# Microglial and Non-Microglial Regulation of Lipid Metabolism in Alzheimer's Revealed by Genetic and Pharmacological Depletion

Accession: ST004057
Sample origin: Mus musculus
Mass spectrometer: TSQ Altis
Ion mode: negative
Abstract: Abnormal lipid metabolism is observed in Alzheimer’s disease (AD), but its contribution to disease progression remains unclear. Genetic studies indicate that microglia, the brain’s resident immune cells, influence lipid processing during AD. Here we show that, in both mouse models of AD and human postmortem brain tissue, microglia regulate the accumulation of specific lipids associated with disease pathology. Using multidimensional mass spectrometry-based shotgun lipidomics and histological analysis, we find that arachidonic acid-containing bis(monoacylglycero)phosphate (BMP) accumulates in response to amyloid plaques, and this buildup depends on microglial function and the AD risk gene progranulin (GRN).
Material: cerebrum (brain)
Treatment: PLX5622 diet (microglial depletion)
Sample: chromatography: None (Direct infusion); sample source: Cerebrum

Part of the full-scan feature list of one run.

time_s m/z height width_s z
25 990.5 2.7e4 14 -
25 937.7 2.5e4 14 -
25 855.2 2.4e4 4 -
25 615.2 2.2e4 4 -
25 630.3 2.0e4 13 -
25 635.6 1.9e4 6 -
26 850.6 5.2e4 16 -
26 706.2 4.9e4 8 -
26 911.6 3.2e4 15 -
26 691.8 3.1e4 7 -
26 972.6 2.8e4 27 -
26 663.9 1.2e4 5 -
26 781.6 6.1e4 13 -
26 872.5 3.4e4 10 -
26 973.2 2.7e4 18 -
26 667.8 2.4e4 4 -
26 949.8 2.2e4 6 -
26 662.1 1.8e4 8 -
27 854.6 4.1e4 17 -
28 927.8 3.9e4 4 -
28 896.8 3.8e4 3 -
28 942.7 3.1e4 14 -
28 924.5 2.6e4 14 -
28 622.7 1.0e4 3 -
29 736.8 5.1e4 6 -
29 904.5 4.9e4 22 -
29 921.5 3.5e4 18 -
29 964.5 3.2e4 12 -
29 692.4 2.9e4 12 -
29 983.6 2.9e4 18 -
29 919.8 2.8e4 7 -
29 972.1 2.7e4 13 -
29 952.6 2.6e4 11 -
29 985.7 2.5e4 13 -
30 879.7 5.5e4 8 -
30 635.4 3.6e4 18 -
30 831.0 3.5e4 8 -
30 856.3 3.1e4 7 -
30 944.5 3.0e4 3 1
30 829.2 3.0e4 9 -
30 650.5 2.9e4 8 -
31 830.3 4.1e4 10 -
31 949.5 3.5e4 11 -
31 986.8 3.5e4 6 -
31 903.0 3.4e4 5 -
31 962.5 3.3e4 14 -
31 625.6 3.2e4 18 -
31 976.1 3.1e4 11 -
31 990.9 3.0e4 6 -
31 634.2 2.7e4 19 -
31 939.9 2.6e4 4 -
31 933.6 2.5e4 13 -
31 712.1 2.3e4 9 -
31 612.3 3.7e4 2 -
31 998.2 2.8e4 10 -
32 666.5 3.9e4 10 -
32 967.0 3.2e4 11 -
32 853.1 3.1e4 7 -
33 860.2 6.2e4 10 -
33 847.9 5.6e4 4 -
33 670.5 4.2e4 5 -
33 648.0 3.8e4 8 -
33 951.9 3.4e4 4 -
33 947.2 3.2e4 7 -
33 704.5 3.2e4 13 -
33 855.6 3.1e4 24 -
33 996.1 2.7e4 9 -
33 978.8 2.7e4 19 -
34 735.5 4.4e4 8 -
34 978.4 3.8e4 15 -
34 929.8 3.5e4 6 -
34 981.2 3.3e4 22 -
34 943.6 3.1e4 14 -
34 977.3 2.5e4 6 -
34 974.5 2.5e4 8 -
35 801.6 4.7e4 14 -
35 937.3 4.2e4 6 -
35 603.9 3.3e4 6 -
35 982.8 1.9e4 5 -
35 697.8 1.8e4 6 -
35 869.5 5.3e4 11 -
35 668.5 3.2e4 7 -
35 964.8 3.2e4 14 -
35 607.7 3.0e4 5 -
35 682.5 3.0e4 9 -
35 664.3 2.5e4 6 -
35 931.9 2.5e4 10 -
35 969.8 2.5e4 14 -
35 948.1 2.1e4 10 -
35 628.0 1.5e4 6 -
36 985.3 3.3e4 5 1
36 971.2 2.0e4 9 -
37 759.5 7.0e4 22 -
37 719.5 6.2e4 10 -
37 956.6 3.8e4 15 -
37 902.6 3.7e4 10 -
37 913.4 3.4e4 7 -
37 918.4 3.3e4 7 -
37 968.2 3.1e4 10 -
38 822.3 8.7e4 8 -
